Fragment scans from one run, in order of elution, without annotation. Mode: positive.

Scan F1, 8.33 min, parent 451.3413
dominant at m/z 413.263; 451.341.
minor at m/z 121.109.
trace at m/z 135.121; 173.093; 191.103; 197.179; 215.142; 262.182; 301.136; 344.226; 392.335; 401.350; 449.318; 449.374.

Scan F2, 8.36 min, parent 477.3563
dominant at m/z 477.357.
trace at m/z 87.055; 109.101; 147.077; 157.101; 159.117; 193.125; 195.133; 211.141; 231.205; 253.015; 263.156; 279.226; 279.272; 315.056; 322.217; 325.075; 338.205; 375.283; 377.252; 407.361; 426.379; 439.237; 440.387; 442.263; 443.381; 444.353; 444.392; 459.231; 459.385; 463.353; 475.269; 475.343.

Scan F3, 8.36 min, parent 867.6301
dominant at m/z 477.355.
major at m/z 478.360.
minor at m/z 479.372.
trace at m/z 121.099; 155.108; 165.087; 177.089; 249.163; 250.041; 291.179; 295.231; 413.265; 413.371; 414.273; 419.241; 431.309; 462.323; 475.346; 476.341; 476.821; 477.199; 479.467; 480.308; 480.377; 481.364; 563.195; 571.384; 613.404; 723.089; 725.464; 864.568; 864.895; 865.523; 865.608; 865.797; 867.621.

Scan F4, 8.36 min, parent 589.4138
dominant at m/z 589.409.
minor at m/z 263.162; 331.152; 333.164; 587.384; 587.425.
trace at m/z 82.037; 83.084; 158.092; 176.982; 183.110; 200.235; 203.104; 233.115; 243.172; 259.164; 265.169; 273.142; 275.201; 285.142; 289.191; 291.189; 303.149; 303.226; 326.304; 349.262; 359.154; 381.293; 397.344; 414.371; 450.306; 499.383; 504.357; 553.412; 586.419; 587.524.

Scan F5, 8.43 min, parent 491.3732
dominant at m/z 491.370.
major at m/z 235.127; 489.354.
trace at m/z 96.120; 161.128; 167.071; 205.168; 208.114; 209.120; 209.148; 219.162; 224.148; 234.119; 236.134; 238.153; 266.739; 267.266; 307.191; 307.731; 308.904; 310.828; 313.177; 335.180; 395.361; 407.264; 411.369; 414.377; 422.325; 422.969; 435.337; 438.835; 439.941; 444.386; 474.289; 488.356; 489.485.

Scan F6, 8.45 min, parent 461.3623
dominant at m/z 461.361.
minor at m/z 205.118; 459.340.
trace at m/z 95.086; 105.070; 109.103; 127.074; 135.079; 137.095; 156.112; 159.113; 165.151; 175.110; 177.161; 183.133; 189.126; 192.089; 203.178; 206.122; 207.177; 231.215; 265.213; 271.244; 273.258; 347.291; 379.282; 390.035; 394.423; 399.304; 425.373; 431.355; 432.355; 443.381; 444.390; 459.212.

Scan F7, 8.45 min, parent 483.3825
dominant at m/z 483.381.
minor at m/z 481.374.
trace at m/z 91.059; 95.084; 146.053; 151.073; 195.164; 211.130; 242.107; 300.207; 310.172; 313.281; 322.873; 343.301; 381.284; 400.166; 438.824; 445.414; 453.824; 469.773; 481.272.

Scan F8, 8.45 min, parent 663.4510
dominant at m/z 661.464.
minor at m/z 645.461.
trace at m/z 107.114; 145.103; 147.115; 151.073; 158.108; 167.046; 185.128; 207.058; 213.110; 223.093; 247.167; 249.108; 319.179; 319.217; 341.220; 345.207; 359.144; 361.234; 393.218; 405.224; 408.250; 415.287; 423.310; 453.335; 478.379; 519.412; 532.406; 553.381; 557.346; 589.424; 603.435; 629.448; 644.404; 660.445.

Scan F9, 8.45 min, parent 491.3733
dominant at m/z 491.370.
major at m/z 235.129.
minor at m/z 489.350; 489.399.
trace at m/z 95.046; 107.087; 131.089; 133.100; 149.097; 151.114; 157.102; 167.104; 177.092; 191.138; 207.099; 209.118; 217.122; 225.112; 233.109; 237.159; 244.898; 249.143; 261.179; 264.893; 317.182; 342.839; 425.361; 428.834; 437.236; 449.282; 455.353; 471.411; 473.256; 488.349; 489.273; 489.318.

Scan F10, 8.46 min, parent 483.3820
dominant at m/z 483.381.
minor at m/z 481.369.
trace at m/z 81.040; 81.080; 93.070; 109.070; 109.106; 131.084; 163.145; 167.105; 172.994; 197.112; 207.132; 264.234; 314.181; 321.310; 345.233; 355.325; 369.888; 385.303; 393.304; 421.328; 444.194; 445.324; 445.810; 446.386; 449.340; 463.770; 465.273; 465.380; 467.379; 480.369; 480.437; 481.292; 481.331; 481.565.

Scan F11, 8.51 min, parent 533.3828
dominant at m/z 533.380.
minor at m/z 531.366.
trace at m/z 105.053; 113.094; 122.105; 147.043; 151.072; 162.060; 163.072; 217.082; 243.181; 249.113; 251.126; 259.138; 271.154; 274.146; 275.179; 277.150; 278.141; 279.157; 310.249; 337.201; 347.220; 373.217; 389.265; 403.318; 407.322; 433.325; 465.369; 475.365; 490.374; 493.371; 507.488; 515.364; 518.442; 531.277.

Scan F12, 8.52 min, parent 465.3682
dominant at m/z 465.369.
minor at m/z 463.381.
trace at m/z 135.120; 136.121; 148.119; 176.119; 186.009; 191.107; 203.181; 297.122; 329.284; 347.348; 445.277; 445.370; 451.367; 462.960; 463.667.

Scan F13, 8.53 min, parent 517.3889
dominant at m/z 517.389.
major at m/z 515.369.
minor at m/z 235.126.
trace at m/z 135.082; 151.146; 175.075; 187.155; 215.134; 215.210; 223.125; 234.115; 234.730; 235.086; 236.136; 243.211; 248.892; 259.143; 261.150; 267.264; 275.147; 299.064; 334.241; 363.282; 376.378; 391.329; 392.355; 435.342; 451.326; 459.334; 505.807; 509.146; 510.571; 514.347.

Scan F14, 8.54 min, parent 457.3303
dominant at m/z 457.328.
major at m/z 201.090.
trace at m/z 81.070; 95.085; 97.063; 98.067; 111.047; 125.057; 179.091; 203.097; 221.188; 289.733; 305.143; 331.280; 437.352; 455.360; 455.395.

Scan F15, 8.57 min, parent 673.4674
dominant at m/z 673.468.
major at m/z 417.225; 671.483.
minor at m/z 347.222; 421.218; 467.372.
trace at m/z 99.042; 175.136; 205.085; 227.124; 238.153; 251.085; 261.155; 277.108; 291.120; 301.180; 317.177; 322.251; 345.207; 346.209; 373.234; 387.203; 387.734; 401.192; 402.233; 405.235; 409.341; 415.211; 416.211; 419.238; 428.362; 431.313; 463.367; 499.339; 529.372; 589.401.

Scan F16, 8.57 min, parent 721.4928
dominant at m/z 721.483.
major at m/z 718.491; 719.494.
minor at m/z 437.222.
trace at m/z 195.105; 197.154; 212.100; 213.092; 215.089; 223.133; 227.137; 235.132; 251.124; 263.129; 296.153; 307.184; 321.162; 321.240; 337.192; 397.254; 403.257; 422.332; 453.291; 461.280; 467.254; 470.451; 533.384; 534.392; 561.376; 621.479; 644.451; 685.532; 701.502; 704.506; 717.503; 718.426.

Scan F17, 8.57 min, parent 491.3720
dominant at m/z 491.370.
minor at m/z 489.350.
trace at m/z 93.066; 109.103; 111.080; 119.088; 137.130; 147.118; 161.060; 161.128; 163.110; 177.092; 185.129; 207.063; 233.107; 234.085; 234.162; 263.160; 271.245; 301.245; 349.271; 398.890; 404.328; 411.373; 448.141; 451.345; 451.845; 452.357; 466.356; 469.370; 470.355; 475.392; 475.435; 477.332; 488.338; 489.300.

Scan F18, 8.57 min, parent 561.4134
dominant at m/z 561.410.
major at m/z 559.395.
trace at m/z 85.062; 101.069; 123.039; 126.065; 133.103; 150.115; 163.125; 169.021; 183.099; 209.131; 251.126; 252.992; 261.141; 263.160; 263.192; 279.176; 301.135; 303.155; 306.170; 307.223; 319.180; 322.238; 346.240; 416.320; 429.355; 444.012; 457.331; 473.349; 491.362; 521.398; 541.183; 557.424; 558.413; 559.518.

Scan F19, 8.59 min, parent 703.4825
dominant at m/z 701.491; 703.486.
trace at m/z 163.112; 173.109; 261.182; 299.065; 317.177; 324.126; 329.251; 337.120; 345.204; 349.191; 355.071; 356.074; 371.102; 379.240; 389.231; 411.366; 417.223; 418.226; 419.233; 420.207; 421.229; 425.343; 431.265; 432.282; 445.287; 447.265; 487.305; 505.392; 531.352; 573.428; 589.399; 647.443; 657.469; 700.521.

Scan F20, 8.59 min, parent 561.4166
dominant at m/z 561.413.
major at m/z 559.393.
minor at m/z 303.156.
trace at m/z 120.089; 123.042; 136.863; 169.104; 197.015; 201.075; 231.100; 239.133; 253.152; 261.144; 265.219; 276.159; 279.161; 282.280; 301.139; 304.172; 305.160; 307.300; 310.306; 376.890; 378.303; 379.207; 380.231; 393.275; 416.314; 451.360; 457.325; 524.330; 541.473; 545.395; 546.448; 547.473; 558.463.

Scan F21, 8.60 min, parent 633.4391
dominant at m/z 633.435.
major at m/z 631.445.
minor at m/z 347.220.
trace at m/z 83.048; 95.050; 125.085; 127.078; 137.145; 149.062; 159.116; 166.061; 177.165; 207.109; 209.150; 216.078; 261.135; 265.141; 275.159; 279.156; 293.175; 317.193; 318.241; 331.188; 333.198; 348.185; 348.228; 349.157; 419.350; 432.356; 523.341; 561.400; 588.442; 589.434; 617.436; 618.404; 630.467.

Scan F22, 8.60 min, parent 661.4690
dominant at m/z 659.449; 659.481; 661.463.
major at m/z 403.244.
minor at m/z 404.256; 658.463.
trace at m/z 109.103; 123.082; 124.114; 152.118; 177.093; 217.121; 233.129; 243.107; 253.114; 293.131; 293.182; 293.207; 319.189; 335.184; 337.177; 347.219; 349.199; 359.227; 361.192; 375.183; 377.191; 393.241; 396.355; 403.205; 403.275; 405.241; 435.353; 562.421; 617.445; 659.830.

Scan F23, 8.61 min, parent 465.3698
dominant at m/z 465.371.
major at m/z 463.369.
minor at m/z 159.081; 167.113; 181.120; 207.133; 208.145; 462.375.
trace at m/z 97.064; 97.101; 179.101; 192.103; 193.111; 203.058; 241.920; 349.269; 373.372; 393.815; 447.373; 451.370; 453.480; 462.293; 463.067.

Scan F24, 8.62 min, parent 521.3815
dominant at m/z 521.382.
minor at m/z 519.382.
trace at m/z 90.978; 101.063; 123.041; 125.099; 137.058; 184.879; 193.073; 225.107; 235.134; 252.194; 264.163; 282.138; 319.228; 329.246; 331.224; 339.249; 375.288; 378.305; 397.220; 430.815; 431.341; 432.314; 433.314; 433.359; 450.312; 473.320; 501.362; 503.120; 503.307; 505.384; 516.092; 518.384; 518.421; 519.283.

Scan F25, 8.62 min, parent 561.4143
dominant at m/z 561.412.
major at m/z 559.395.
minor at m/z 415.319.
trace at m/z 121.094; 167.072; 172.149; 187.127; 189.104; 195.097; 219.127; 227.172; 233.152; 235.166; 249.115; 252.128; 261.145; 265.073; 276.155; 277.142; 282.277; 303.162; 307.174; 310.361; 317.180; 345.234; 361.163; 458.333; 473.359; 506.356; 515.379; 517.362; 519.403; 520.387; 538.963; 545.316; 559.525.

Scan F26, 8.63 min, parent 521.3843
dominant at m/z 521.381.
minor at m/z 518.391; 519.400.
trace at m/z 99.039; 111.041; 133.104; 175.116; 185.004; 185.126; 204.104; 205.127; 219.127; 225.117; 235.088; 238.146; 243.174; 261.140; 262.144; 291.190; 324.689; 329.242; 343.264; 356.855; 397.221; 433.324; 435.326; 475.321; 487.407; 489.426; 500.439; 501.388; 505.355; 505.388; 517.594; 518.356; 519.290.

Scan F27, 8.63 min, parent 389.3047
dominant at m/z 389.304.
minor at m/z 133.062; 177.091; 193.147; 254.121; 273.906; 279.229; 314.128; 387.224.
trace at m/z 256.029.

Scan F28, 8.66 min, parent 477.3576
dominant at m/z 477.358.
minor at m/z 475.337; 475.368.
trace at m/z 109.068; 123.025; 125.062; 131.081; 165.094; 174.136; 199.156; 205.124; 219.119; 219.173; 236.028; 249.195; 293.220; 294.862; 331.257; 332.121; 405.213; 434.833; 435.080; 447.339.

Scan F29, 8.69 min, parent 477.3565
dominant at m/z 477.351.
major at m/z 475.375.
minor at m/z 109.103; 125.098; 165.122; 167.002; 243.208; 344.818; 433.331; 474.413.
trace at m/z 189.125; 241.191; 242.170; 263.180; 277.145; 363.167; 387.306; 406.300; 439.322; 449.881; 475.296.

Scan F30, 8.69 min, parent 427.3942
dominant at m/z 95.049; 95.088.
major at m/z 105.069; 121.100; 123.081; 123.118; 133.100; 135.127; 147.113; 150.142; 163.141; 177.165; 191.176; 196.139; 201.155; 205.195; 217.196; 219.218; 268.270; 271.204; 289.245; 314.284; 361.851; 409.335; 409.369; 425.376.
minor at m/z 209.192; 221.112; 221.183; 229.205; 232.215; 263.237; 269.228; 357.275; 362.843; 363.851.

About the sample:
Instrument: maXis
Method: C18 reverse phase, ESI positive, maXis
Run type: blank
Data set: Shiseido skin samples
Keywords: skin, beauty products
